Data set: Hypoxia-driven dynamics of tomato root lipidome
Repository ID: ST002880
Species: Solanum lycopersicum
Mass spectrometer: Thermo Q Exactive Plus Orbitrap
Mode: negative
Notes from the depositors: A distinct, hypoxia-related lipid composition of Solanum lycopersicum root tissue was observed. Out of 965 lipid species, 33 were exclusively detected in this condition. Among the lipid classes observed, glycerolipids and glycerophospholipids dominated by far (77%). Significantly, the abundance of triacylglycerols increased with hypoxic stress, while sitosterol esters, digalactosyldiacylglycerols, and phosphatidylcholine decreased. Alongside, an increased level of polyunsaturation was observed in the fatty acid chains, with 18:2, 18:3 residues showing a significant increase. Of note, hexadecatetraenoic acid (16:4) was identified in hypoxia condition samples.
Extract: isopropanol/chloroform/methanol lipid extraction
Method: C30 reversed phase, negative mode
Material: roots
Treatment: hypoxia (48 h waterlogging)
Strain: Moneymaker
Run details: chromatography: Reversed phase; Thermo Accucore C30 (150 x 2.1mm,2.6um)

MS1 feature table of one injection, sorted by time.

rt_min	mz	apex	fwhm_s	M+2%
8.67	257.908	1.3e5	28	-
8.67	303.898	3.1e5	29	-
8.67	131.914	2.1e5	19	-
8.67	112.980	1.6e5	11	-
8.67	112.946	1.5e5	8	-
8.67	417.876	8.0e4	24	-
8.67	115.915	6.8e4	10	-
8.67	144.917	6.3e4	6	-
8.67	333.856	6.1e4	9	-
8.68	794.498	5.4e5	11	-
8.68	796.504	7.4e4	10	-
8.70	173.925	1.7e5	72	-
8.70	594.377	7.2e4	11	-
8.70	795.501	2.5e5	11	-
8.71	113.023	1.6e5	6	-
8.74	117.935	5.5e5	3	-
8.74	113.987	4.4e5	5	-
8.74	633.437	6.9e4	7	-
8.77	789.479	2.5e5	7	17
8.77	112.945	1.3e5	3	-
8.78	113.925	3.9e5	6	-
8.78	134.893	2.8e5	5	-
8.78	112.980	1.4e5	14	-
8.81	113.022	1.4e5	4	-
8.84	142.928	4.5e5	13	-
8.84	342.855	8.7e4	27	-
8.84	115.879	6.6e4	10	-
8.84	115.915	6.2e4	8	-
8.85	199.850	1.9e5	29	-
8.85	842.555	6.0e4	22	-
8.86	259.900	2.0e5	40	-
8.86	608.393	6.8e4	6	-
8.87	113.023	1.4e5	3	-
8.88	112.946	1.2e5	5	-
8.88	256.906	9.9e4	34	-
8.88	336.855	8.4e4	31	39
8.88	201.858	7.7e4	31	-
8.88	144.916	5.8e4	6	-
8.90	112.945	1.3e5	7	-
8.94	112.980	1.7e5	16	-
8.94	144.917	6.8e4	8	-
8.95	134.893	3.1e5	4	-
8.95	130.928	1.6e5	6	-
8.95	158.990	9.6e4	13	-
8.95	142.928	4.5e5	5	-
8.95	118.923	3.6e5	40	-
8.95	607.422	1.6e5	7	-
8.95	113.022	1.2e5	3	-
8.95	341.306	9.3e4	7	-
8.95	115.915	6.9e4	16	-
8.95	115.959	6.0e4	4	-
8.98	122.023	6.5e4	135	-
8.99	115.880	6.4e4	4	-
9.00	112.946	1.1e5	4	-
9.01	706.445	3.9e5	14	12
9.02	112.981	1.4e5	10	-
9.02	134.920	1.0e5	53	-
9.02	144.916	5.9e4	12	-
9.03	158.990	1.0e5	22	-
9.04	142.928	4.1e5	4	-
9.04	113.023	1.7e5	7	-
9.04	158.968	6.7e4	11	-
9.04	113.925	4.7e5	12	-
9.06	113.022	1.2e5	4	-
9.06	517.389	1.2e5	6	-
9.07	134.894	2.5e5	2	-
9.07	112.945	1.4e5	5	-
9.07	146.922	9.4e4	7	-
9.07	158.967	7.3e4	9	-
9.07	115.915	6.6e4	8	-
9.10	138.018	1.2e5	218	-
9.11	113.925	4.7e5	3	-
9.11	113.987	4.5e5	21	-
9.11	121.028	1.8e5	163	-
9.11	113.024	1.1e5	4	-
9.11	103.039	1.0e5	81	-
9.15	131.914	2.2e5	25	-
9.16	113.925	4.4e5	9	-
9.16	487.379	6.3e4	7	-
9.17	142.928	4.6e5	4	-
9.17	149.936	3.9e5	15	-
9.17	145.049	2.0e5	177	-
9.17	118.925	1.4e5	28	-
9.17	112.980	1.4e5	15	-
9.17	117.924	8.2e4	23	-
9.17	115.915	6.4e4	15	-
9.18	113.023	1.5e5	3	-
9.20	112.946	1.1e5	2	-
9.21	112.981	1.1e5	4	-
9.23	796.513	1.9e5	17	14
9.23	619.421	2.2e5	15	14
9.23	158.968	6.6e4	14	-
9.24	127.039	6.2e4	8	-
9.25	113.023	1.5e5	2	-
9.26	117.918	2.7e5	8	-
9.26	158.981	7.3e4	49	-
9.27	114.933	2.6e5	10	-
9.27	100.924	2.3e5	7	-
9.27	131.914	2.0e5	3	-
9.28	791.495	4.6e5	5	17
9.29	142.928	4.0e5	11	-
9.29	112.980	1.3e5	5	-
9.29	112.980	1.4e5	11	-
9.30	117.935	5.8e5	3	-
9.33	112.945	1.3e5	8	-
9.34	113.987	4.5e5	3	-
9.34	146.922	1.1e5	46	-
9.35	803.196	8.1e4	4	-
9.36	804.198	7.3e4	4	35
9.37	248.960	1.3e5	15	-
9.37	633.437	8.9e4	7	-
9.39	113.023	1.5e5	2	-
9.42	113.925	2.1e5	4	-
9.42	477.395	1.4e5	7	-
9.43	116.919	5.3e5	5	-
9.43	142.928	2.3e5	8	-
9.44	638.440	1.8e5	14	9
9.44	113.023	1.5e5	2	-
9.44	112.980	1.2e5	19	-
9.45	117.918	1.4e5	8	-
9.46	112.946	1.1e5	3	-
9.47	117.935	3.0e5	5	-
9.48	113.987	4.0e5	3	-
9.48	116.920	5.0e5	2	-
9.48	113.023	1.4e5	4	-
9.54	113.987	3.5e5	10	-
9.54	839.498	1.3e5	6	26
9.54	708.461	8.8e4	15	-
9.55	829.487	6.7e4	6	-
9.57	728.532	6.6e4	8	-
9.59	817.487	1.4e5	6	17
9.59	109.066	1.1e5	6	-
9.59	112.945	1.1e5	12	-
9.59	109.178	6.3e4	6	-
9.61	142.928	3.1e5	8	-
9.61	113.925	2.8e5	5	-
9.61	113.024	1.1e5	5	-
9.63	112.980	1.5e5	20	-
9.64	142.928	3.3e5	3	-
9.65	112.947	6.2e4	3	-
9.70	550.388	5.8e5	8	7
9.70	117.918	2.5e5	12	-
9.70	130.928	1.5e5	12	-
9.70	333.856	7.6e4	9	-
9.71	113.925	4.4e5	8	-
9.71	136.890	2.0e5	8	-
9.71	838.433	1.2e5	4	25
9.71	336.855	1.1e5	11	43
9.71	184.889	8.1e4	12	-
9.71	260.899	7.5e4	7	-
9.72	222.878	4.9e5	11	-
9.72	220.877	3.5e5	10	-
9.72	200.858	3.3e5	9	-
9.72	219.878	3.3e5	11	-
9.72	216.879	2.9e5	10	-
9.72	259.900	2.2e5	9	-
9.72	224.880	2.1e5	11	-
9.72	221.878	2.0e5	10	-
9.72	218.877	2.0e5	10	-
9.72	160.917	1.5e5	45	-
9.72	691.434	1.1e5	36	-
9.72	188.887	9.9e4	9	-
9.72	256.906	9.4e4	9	-
9.72	187.888	8.5e4	12	-
9.72	330.857	7.3e4	8	-
9.72	160.891	6.5e4	11	-
9.72	156.894	6.4e4	12	-
9.72	115.915	5.9e4	12	-
9.73	621.437	4.1e5	13	9
9.73	190.887	1.5e5	10	-
9.73	162.892	1.0e5	12	-
9.73	134.920	9.5e4	47	-
9.73	201.858	7.9e4	9	-
9.73	135.893	7.2e4	9	-
9.73	115.879	5.9e4	7	-
9.74	113.987	3.2e5	7	-
9.74	334.854	6.4e4	11	-
9.77	806.497	6.2e4	8	-
9.78	112.946	1.5e5	6	-
9.78	113.023	1.5e5	5	-
9.78	770.498	7.3e4	9	-
9.80	113.987	4.1e5	4	-
9.80	113.925	2.9e5	3	-
9.81	112.987	1.1e5	13	-
9.81	194.081	7.4e4	149	-
9.82	113.023	1.6e5	3	-
9.82	817.487	9.9e4	6	19
9.83	158.990	8.8e4	28	-
9.84	112.988	1.7e5	160	-
9.84	103.039	9.6e4	40	-
9.84	158.981	6.8e4	25	-
9.85	117.935	4.6e5	3	-
9.85	810.529	1.2e5	8	-
9.87	401.327	8.7e4	10	-
9.88	113.022	1.8e5	3	-
9.88	160.978	1.0e5	47	-
9.88	469.314	9.1e4	8	-
9.89	113.987	4.7e5	5	-
9.89	112.946	9.9e4	5	-
9.89	789.515	1.3e5	5	16
9.89	138.018	1.1e5	63	-
9.91	113.023	1.6e5	6	-
9.91	118.935	7.9e4	46	-
9.92	112.980	1.3e5	17	-
9.92	784.513	7.2e4	8	20
9.92	102.930	7.0e4	33	-
9.95	772.513	2.4e5	7	14
9.95	115.915	5.9e4	11	-
9.96	112.980	1.3e5	10	-
9.96	199.850	1.2e5	27	-
10.00	256.906	6.7e4	28	-
10.00	742.547	6.1e4	6	-
10.01	805.487	6.1e4	5	-
10.03	113.987	4.3e5	8	-
10.03	118.923	3.9e5	20	-
10.03	767.487	3.5e5	6	13
10.03	113.022	1.8e5	2	-
10.03	146.926	1.0e5	33	-
10.03	114.988	1.0e5	39	-
10.03	729.471	1.0e5	9	-
10.03	210.916	8.7e4	40	-
10.03	342.855	6.5e4	29	-
10.03	144.928	5.8e4	20	-
10.04	113.925	4.2e5	12	-
10.04	134.893	2.4e5	18	-
10.04	131.914	2.0e5	47	-
10.04	303.898	1.8e5	27	-
10.04	101.940	9.3e4	41	-
10.04	159.893	6.8e4	28	-
10.04	101.923	6.7e4	35	-
10.05	117.927	5.3e5	19	-
10.05	142.928	4.4e5	13	-
10.05	112.980	1.5e5	13	-
10.05	112.945	1.4e5	10	-
10.05	115.878	5.8e4	14	-
10.06	130.928	1.7e5	15	-
10.06	115.915	6.3e4	11	-
10.07	764.487	3.7e5	6	-
10.07	158.990	9.2e4	6	-
10.08	145.925	9.8e4	32	-
10.09	257.908	1.0e5	29	-
10.09	115.915	6.1e4	9	-
10.10	149.936	3.9e5	58	-
10.10	101.932	2.4e5	47	-
10.10	113.023	1.8e5	10	-
10.10	824.544	1.7e5	10	17
10.10	112.981	1.2e5	5	-
10.10	341.857	6.4e4	31	-
10.10	115.959	6.0e4	10	-
10.13	160.934	8.1e4	30	-
10.14	117.918	2.6e5	34	-
10.14	130.928	1.6e5	12	-
10.14	618.477	1.6e5	18	-
10.14	778.502	1.1e5	7	20
10.14	682.445	1.1e5	8	-
10.15	142.928	4.0e5	8	-
10.16	146.921	1.9e5	31	-
10.17	117.935	5.8e5	7	-
10.17	798.529	5.8e5	14	13
10.17	113.925	4.3e5	16	-
10.17	920.595	2.5e5	17	-
10.17	145.049	1.9e5	33	-
10.17	213.910	1.5e5	42	-
10.18	112.980	1.5e5	12	-
10.18	158.967	6.5e4	24	-
10.19	722.476	1.4e5	13	12
10.19	112.980	1.4e5	13	-
10.19	117.924	7.7e4	11	-
10.19	115.915	6.1e4	8	-
10.22	567.390	5.8e4	6	-
10.23	752.523	1.0e5	8	-
10.23	523.363	8.9e4	6	-
10.26	117.935	5.6e5	7	-
10.26	112.946	1.4e5	4	-
10.27	156.980	4.2e5	15	-
10.28	113.023	1.7e5	5	-
10.28	696.461	6.0e4	7	-
10.29	652.456	3.4e5	13	9
10.29	815.498	1.9e5	8	20
10.30	158.990	1.0e5	16	-
10.30	564.403	8.3e4	8	-
10.31	744.526	1.6e5	6	14
10.31	684.461	1.5e5	14	13
10.31	717.471	1.3e5	9	14
10.31	841.512	1.2e5	6	-
10.31	456.218	7.6e4	11	-
10.32	117.935	4.4e5	5	-
10.32	777.556	7.5e4	11	-
10.33	116.919	5.3e5	2	-
10.33	112.989	5.9e4	18	-
10.34	112.944	1.3e5	8	-
10.34	112.980	1.2e5	8	-
10.35	776.553	1.6e5	11	-
10.35	594.435	1.5e5	4	14
10.35	248.960	1.3e5	13	-
10.35	526.447	9.0e4	6	16
10.37	146.922	1.0e5	19	-
10.39	877.215	6.3e4	9	-
10.40	116.920	2.1e5	3	-
10.40	113.023	9.7e4	3	-
10.40	794.497	9.1e4	6	15
10.46	112.981	7.1e4	3	-
10.48	100.932	5.6e5	7	-
10.48	117.935	1.8e5	12	-
10.48	145.049	1.8e5	4	-
10.48	888.517	1.5e5	7	9
10.48	113.023	1.1e5	3	-
10.48	112.980	7.0e4	4	-
10.49	116.919	3.1e5	7	-
10.51	103.039	9.4e4	26	-
10.52	786.529	5.3e5	15	14
10.52	146.922	1.1e5	3	-
10.52	842.517	7.1e4	5	-
10.55	112.946	5.9e4	3	-
10.57	113.023	7.6e4	2	-
10.59	887.513	3.0e5	5	16
10.61	146.922	1.1e5	6	-
10.61	836.516	9.0e4	4	-
10.63	933.504	1.8e5	5	-
10.63	985.601	1.2e5	7	-
10.63	116.919	3.6e5	1	-
10.64	983.594	5.9e5	7	-
10.64	231.931	1.4e5	23	-
10.64	877.215	1.2e5	5	72
10.65	113.022	9.9e4	4	-
10.67	116.920	5.1e5	4	-
10.67	112.946	1.0e5	6	-
10.68	121.028	1.6e5	25	-
10.68	112.980	1.2e5	7	-
10.70	116.919	5.7e5	6	-
10.70	113.987	3.8e5	9	-
10.71	112.945	1.2e5	10	-
10.71	799.532	5.9e4	7	-
10.72	117.935	3.5e5	11	-
10.72	226.978	2.2e5	6	-
10.72	131.914	1.1e5	13	-
10.72	739.456	7.4e4	9	-
10.72	200.858	6.3e4	6	-
10.73	113.925	2.0e5	6	-
10.73	113.023	1.6e5	4	-
10.74	212.910	4.2e5	20	-
10.74	100.924	1.1e5	19	-
10.75	782.498	6.1e4	8	-
10.76	112.980	1.1e5	12	-
10.76	138.018	1.1e5	56	-
10.77	134.893	1.8e5	9	-
10.77	756.482	1.5e5	10	-
10.77	113.023	1.2e5	3	-
10.81	113.023	1.2e5	4	-
10.82	112.980	1.0e5	12	-
10.82	765.516	6.5e4	7	-
10.83	134.894	1.8e5	3	-
10.85	134.893	2.1e5	21	-
10.85	112.946	8.8e4	3	-
10.86	117.918	1.2e5	5	-
10.86	113.023	1.2e5	5	-
10.86	740.526	1.1e5	6	14
10.87	819.502	1.6e5	6	-
10.87	714.508	6.2e4	7	-
10.88	812.545	1.6e5	16	-
10.88	710.476	1.1e5	9	12
10.88	112.945	9.5e4	3	-
10.89	791.531	9.4e4	7	19
10.91	121.028	1.3e5	7	-
10.92	116.920	4.6e5	3	-
10.92	369.337	3.7e5	9	4
10.93	100.924	9.6e4	2	-
10.95	113.023	9.8e4	2	-
10.96	698.476	3.4e5	15	12
10.96	103.039	8.6e4	5	-
10.96	143.070	5.8e4	208	-
10.97	117.918	1.1e5	5	-
11.01	117.935	2.8e5	2	-
11.03	145.049	1.9e5	54	-
11.03	121.028	1.5e5	22	-
11.03	113.023	1.2e5	6	-
11.03	145.086	6.9e4	234	-
11.05	774.529	2.6e5	10	-
11.05	117.918	1.6e5	5	-
11.07	117.935	4.0e5	6	-
11.07	113.925	3.1e5	15	-
11.07	112.980	8.3e4	11	-
11.07	663.427	5.8e4	6	-
11.08	769.502	2.7e5	6	17
11.08	158.990	6.6e4	18	-
11.13	766.502	4.2e5	8	13
11.13	142.928	2.4e5	31	-
11.13	158.967	7.4e4	10	-
11.14	487.379	8.4e4	7	-
11.15	740.487	1.4e5	6	-
11.15	112.980	8.9e4	8	-
11.15	112.945	8.7e4	6	-
11.16	145.922	5.5e5	37	-
11.16	838.560	3.1e5	9	15
11.17	113.023	1.1e5	8	-
11.18	112.981	7.2e4	5	-
11.18	113.925	3.1e5	7	-
11.18	112.980	8.6e4	8	-
11.18	158.968	8.4e4	10	-
11.20	159.978	3.6e5	28	-
